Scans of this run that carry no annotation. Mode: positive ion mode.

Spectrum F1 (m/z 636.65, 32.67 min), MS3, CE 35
strong (>30%): 531.4473 569.0488 627.0778
medium (5-30%): 316.1426 627.7095 598.8209 624.6120 621.1502 525.6627 202.9827

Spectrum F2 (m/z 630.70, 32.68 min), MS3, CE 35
strong (>30%): 621.1292 525.3864
medium (5-30%): 563.5606 569.4472 614.3336 587.3967 203.0192 618.1618 621.9492 607.2318

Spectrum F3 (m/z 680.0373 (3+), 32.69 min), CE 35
strong (>30%): 953.9431 798.3295 636.5403 954.8211 796.3406 630.5528 897.7995
medium (5-30%): 862.7178 853.8006 1989.7585

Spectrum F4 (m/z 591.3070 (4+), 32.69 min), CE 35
strong (>30%): 744.4143 738.3760 728.4164
medium (5-30%): 734.6669 1979.2367 732.4077 672.2629 722.3206 1985.5251 1991.0157

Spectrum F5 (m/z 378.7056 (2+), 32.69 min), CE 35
strong (>30%): 494.3451 370.1117 321.2731 263.1303
medium (5-30%): 513.2985 226.0563 355.9006 495.3424 361.0854 305.2102

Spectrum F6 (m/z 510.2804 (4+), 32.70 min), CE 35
strong (>30%): 636.6933
medium (5-30%): 630.5933 636.0897 796.4517 598.8146
weak (<5%): 1939.5414 1952.4143 502.0024 1992.5770 627.2694

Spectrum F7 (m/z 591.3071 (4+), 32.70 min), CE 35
strong (>30%): 744.2764 738.2694
medium (5-30%): 734.2629 728.2119 732.3432 672.1868 722.2726 684.2717 550.9451 546.4766

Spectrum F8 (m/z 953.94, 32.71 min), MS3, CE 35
strong (>30%): 796.2801
medium (5-30%): 787.3399 797.1276 697.2463 798.2253 752.8883 783.4715 787.9937
weak (<5%): 939.8115 781.9559

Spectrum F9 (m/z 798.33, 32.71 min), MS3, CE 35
strong (>30%): 640.7744
medium (5-30%): 631.7164 641.7646
weak (<5%): 789.2397 697.7280 632.5276 613.9071 576.4276 698.5680 725.5671

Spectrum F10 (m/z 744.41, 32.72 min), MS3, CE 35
strong (>30%): 672.3714 732.3422 662.2640
medium (5-30%): 666.6129 684.3361 678.3912 690.5032 663.0372 726.3454 656.3583

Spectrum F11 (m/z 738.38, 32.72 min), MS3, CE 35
strong (>30%): 666.4443 662.4582 672.2549 684.2167
medium (5-30%): 656.2398 678.2840 673.0681 652.9821 714.7455 726.4261

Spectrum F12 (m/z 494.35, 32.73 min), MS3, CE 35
strong (>30%): 476.3791
medium (5-30%): 477.3414 466.3812 407.4526 379.3395 339.3666 363.3312 381.2691 459.4057 433.3914

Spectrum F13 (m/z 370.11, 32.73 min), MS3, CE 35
strong (>30%): 361.0827 321.3015 263.2278 356.0213 346.9206
medium (5-30%): 361.9009 312.8071 352.1811 296.5420
weak (<5%): 345.4483

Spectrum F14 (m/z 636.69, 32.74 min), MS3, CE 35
strong (>30%): 531.3911 569.1678 627.0641 316.1417
medium (5-30%): 621.3459 627.6890 624.6933 271.0851 203.1007 317.2125

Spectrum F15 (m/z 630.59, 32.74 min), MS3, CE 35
strong (>30%): 525.2361 316.3054 569.5801 563.9823
medium (5-30%): 621.3342 592.5892 525.8560 563.1779 607.2256 531.2933

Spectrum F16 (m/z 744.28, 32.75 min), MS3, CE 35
strong (>30%): 672.3620 732.3141 662.2831 684.2915
medium (5-30%): 666.1171 690.3001 729.1454 639.5418 726.2165 720.6756

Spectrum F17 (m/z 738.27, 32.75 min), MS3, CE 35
strong (>30%): 672.2927 662.5194 684.3630 666.2447
medium (5-30%): 656.1911 700.4446 678.4381 726.1246 688.4915 630.1821

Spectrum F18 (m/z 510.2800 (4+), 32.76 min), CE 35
strong (>30%): 636.3885
medium (5-30%): 630.4024 796.3474 598.6695
weak (<5%): 1986.3585 1958.6212 852.8796 501.8574 1981.4027 626.9911

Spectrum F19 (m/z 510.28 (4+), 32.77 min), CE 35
strong (>30%): 636.2980
medium (5-30%): 1984.5188 630.3156 796.2686 598.5508
weak (<5%): 501.7648 1990.6727 1981.6062 532.5131 631.0961

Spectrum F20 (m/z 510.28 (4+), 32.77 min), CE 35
strong (>30%): 636.4673
medium (5-30%): 630.8095 796.2711 598.6799 630.1552
weak (<5%): 501.8430 1998.5736 627.3928 853.1160 477.6367

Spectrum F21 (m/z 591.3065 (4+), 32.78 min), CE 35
strong (>30%): 744.4000 738.3375 728.4475 1996.4091 734.2632
medium (5-30%): 672.3798 722.3720 550.9443 1974.6053 732.3096

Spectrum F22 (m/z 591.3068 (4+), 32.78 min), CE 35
strong (>30%): 744.3289 738.2844 1937.1936 734.2902
medium (5-30%): 1975.0660 728.2446 672.2444 1985.9640 1988.5848 1979.1868

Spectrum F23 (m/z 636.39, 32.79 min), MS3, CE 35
strong (>30%): 531.2907 568.9024 627.0666
medium (5-30%): 316.2771 203.0898 621.1422 525.3955 598.5646 624.4117 569.6357

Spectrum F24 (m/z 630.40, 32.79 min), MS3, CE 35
strong (>30%): 621.2218 569.5418 525.1663
medium (5-30%): 615.4536 562.9584 592.6733 549.7786 316.1184 554.7299 589.2267

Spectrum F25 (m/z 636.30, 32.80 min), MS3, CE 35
strong (>30%): 531.3198 568.8487 626.7982 316.0997
medium (5-30%): 624.6096 525.3324 598.5579 562.7918 620.6754 202.9693

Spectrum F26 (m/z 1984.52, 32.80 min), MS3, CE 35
strong (>30%): 1924.2668 1964.2751 1916.1194 1958.0010 1972.0662
medium (5-30%): 1977.5376 1915.1370 1966.1877 1887.4509 1932.9109

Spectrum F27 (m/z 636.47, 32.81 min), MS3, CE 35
strong (>30%): 627.1736 531.0179 531.7202 316.2750 562.9101 568.9171 598.7239 621.3718
medium (5-30%): 202.9331 271.1134

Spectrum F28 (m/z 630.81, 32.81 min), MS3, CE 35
strong (>30%): 525.0893 620.9085 569.5938
medium (5-30%): 592.6105 587.0876 562.7264 560.4772 588.5825 316.2361 616.0292

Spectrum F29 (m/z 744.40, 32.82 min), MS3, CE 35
strong (>30%): 672.4857 662.1971 684.4031 732.3784
medium (5-30%): 605.0971 662.9555 666.3436 633.5396 685.2503 671.2408

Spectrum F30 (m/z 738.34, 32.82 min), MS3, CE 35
strong (>30%): 672.3797 666.2554 662.5157 684.5366
medium (5-30%): 726.3969 666.8853 605.1468 656.2928 646.2940 673.4457

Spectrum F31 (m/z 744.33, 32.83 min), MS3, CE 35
strong (>30%): 672.2183 732.3839 662.2163
medium (5-30%): 666.4582 684.3258 690.3690 726.1503 729.0351 663.1113 723.5479

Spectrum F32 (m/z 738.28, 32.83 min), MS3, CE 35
strong (>30%): 672.2011 662.2835 666.1511
medium (5-30%): 682.4144 684.3483 656.1910 678.5662 667.0030 636.4869 726.3551

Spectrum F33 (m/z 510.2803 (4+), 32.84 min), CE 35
strong (>30%): 636.4146
medium (5-30%): 630.3880 1921.5201 796.3207 598.6294
weak (<5%): 1990.2224 1941.7506 532.6653 1998.8767 501.5920

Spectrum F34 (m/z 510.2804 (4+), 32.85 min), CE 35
strong (>30%): 636.2988
medium (5-30%): 630.3870 796.2823 598.5746 1993.3546 637.1019
weak (<5%): 1899.6639 501.7329 1917.2336 1975.2961

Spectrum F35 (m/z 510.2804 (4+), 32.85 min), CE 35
strong (>30%): 636.4730
medium (5-30%): 630.3782 598.6513 796.3135 631.0696
weak (<5%): 1958.1127 501.8047 1995.3202 1998.2198 1981.6437

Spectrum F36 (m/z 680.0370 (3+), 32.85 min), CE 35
strong (>30%): 953.8828 798.2719 636.4294 796.3181 1994.4309 897.4072
medium (5-30%): 862.3405 630.2953 626.9729 954.7678

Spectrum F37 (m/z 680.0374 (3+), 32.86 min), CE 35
strong (>30%): 953.8721 798.2127 796.2534 636.3079
medium (5-30%): 897.0836 862.1226 1968.6975 630.2936 853.6947 888.3120

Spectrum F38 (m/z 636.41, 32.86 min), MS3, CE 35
strong (>30%): 531.3246 568.8359
medium (5-30%): 626.8943 316.1813 624.3568 620.3857 598.7480 202.9582 621.7108 627.5861

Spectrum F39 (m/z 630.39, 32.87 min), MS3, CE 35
strong (>30%): 562.8570 592.7626 569.6605 615.7612 618.5475 525.1931 316.1680
medium (5-30%): 623.3083 494.7729 202.9713

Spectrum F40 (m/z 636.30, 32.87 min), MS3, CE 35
strong (>30%): 531.2586 568.9649 626.8489 316.1737
medium (5-30%): 620.8275 624.3118 203.0534 621.5934 592.6291 525.0419

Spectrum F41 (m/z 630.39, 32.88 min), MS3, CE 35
strong (>30%): 525.1796 562.6929 620.9722 569.7125 592.4349 316.1981
medium (5-30%): 615.5945 203.0269 586.3528 623.2821

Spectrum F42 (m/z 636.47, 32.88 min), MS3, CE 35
strong (>30%): 531.2195 627.0545 568.8280 316.1418
medium (5-30%): 624.3319 621.5209 592.7115 620.7832 525.2847 202.9665

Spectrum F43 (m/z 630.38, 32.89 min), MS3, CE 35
strong (>30%): 615.3558 525.6841 560.1230
medium (5-30%): 621.2451 618.4797 592.7722 316.1739 586.9622 323.0957 203.0782

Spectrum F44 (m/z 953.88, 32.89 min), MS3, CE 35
strong (>30%): 796.2470
medium (5-30%): 787.5506 852.7672 697.0676 931.6833
weak (<5%): 797.3439 879.5430 774.0566 747.5234 936.3970

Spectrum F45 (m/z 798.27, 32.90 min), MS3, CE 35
strong (>30%): 640.5963
medium (5-30%): 631.8371 697.1395 789.0071 641.5296 770.9273 632.7161
weak (<5%): 790.0296 780.4062 766.9819

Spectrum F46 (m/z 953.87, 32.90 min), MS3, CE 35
strong (>30%): 796.0938 796.6978
medium (5-30%): 787.2597 697.1449 774.3564 778.1822
weak (<5%): 854.9424 783.3362 752.4929 798.1280

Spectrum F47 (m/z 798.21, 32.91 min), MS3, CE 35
strong (>30%): 640.6282
medium (5-30%): 631.7219 626.4171 632.6489 697.3291
weak (<5%): 789.5716 650.6486 780.3470 784.0373 591.9120

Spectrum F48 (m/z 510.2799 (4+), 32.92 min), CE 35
strong (>30%): 636.4214
medium (5-30%): 630.5063 1984.6569 796.3080 598.7115
weak (<5%): 1972.1078 501.6474 1989.4086 1987.1422 1897.2948

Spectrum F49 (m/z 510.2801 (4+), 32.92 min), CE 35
strong (>30%): 636.2733
medium (5-30%): 630.3264 796.2640 598.5487 1957.2357 1945.0626 1964.0852
weak (<5%): 501.6755 627.1390 637.0294

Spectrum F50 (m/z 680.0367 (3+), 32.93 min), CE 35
strong (>30%): 953.8897 798.2726 636.4162 796.0723 630.3718 796.7227 897.8387
medium (5-30%): 862.2405 897.0812 954.6296

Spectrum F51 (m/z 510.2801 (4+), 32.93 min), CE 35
strong (>30%): 636.4680
medium (5-30%): 630.3419 598.7337 796.2772
weak (<5%): 631.0223 1933.1144 501.9878 627.2547 1978.0697 532.4603

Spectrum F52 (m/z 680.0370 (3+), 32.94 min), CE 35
strong (>30%): 953.8064 798.2650 796.2552 636.3526 897.3337 862.2709
medium (5-30%): 630.3652 853.8942 627.0786 853.0079

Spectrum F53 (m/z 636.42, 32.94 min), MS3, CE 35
strong (>30%): 531.2538 568.9345
medium (5-30%): 626.6951 316.2081 621.5645 624.3513 563.1075 620.6819 203.0625 627.4211

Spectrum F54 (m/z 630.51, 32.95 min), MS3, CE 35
strong (>30%): 620.9649 569.4816 525.7211 563.1543 618.8751 615.3787 592.5926
medium (5-30%): 203.1600 497.2448 316.0903

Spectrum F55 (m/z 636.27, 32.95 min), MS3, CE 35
strong (>30%): 531.2816 568.9615 627.0067 316.2392
medium (5-30%): 202.9016 620.5956 621.3656 624.2505 525.4515 598.6897

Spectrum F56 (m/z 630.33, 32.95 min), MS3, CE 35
strong (>30%): 621.0864 569.4363 525.3405 592.4823 562.8676 593.1507
medium (5-30%): 203.1618 551.1885 586.8425 601.7812

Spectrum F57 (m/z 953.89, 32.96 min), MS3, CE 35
strong (>30%): 796.2831
medium (5-30%): 787.3748 797.9434 852.9777 939.7502 797.1908 697.2090
weak (<5%): 770.0646 783.5978 897.7650

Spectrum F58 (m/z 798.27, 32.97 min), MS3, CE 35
strong (>30%): 640.6678
medium (5-30%): 631.7552 641.6082 771.3484
weak (<5%): 697.0198 789.2167 677.7225 632.3983 577.0230 622.6407

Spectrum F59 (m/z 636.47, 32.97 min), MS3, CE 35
strong (>30%): 531.3226 568.9033
medium (5-30%): 316.2448 621.2791 627.3325 624.9135 626.7002 525.4728 624.2968 203.0542

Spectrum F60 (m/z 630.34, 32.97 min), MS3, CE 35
strong (>30%): 525.4406 562.6772 569.6674 621.5495 620.8389 563.3282 614.9892 316.3665 487.8746
medium (5-30%): 622.3651

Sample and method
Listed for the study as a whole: food metagenome, blank sample
Acquired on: LTQ-FT (Thermo Fisher Scientific)
This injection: organism: food metagenome; food: Yogurt
Dataset: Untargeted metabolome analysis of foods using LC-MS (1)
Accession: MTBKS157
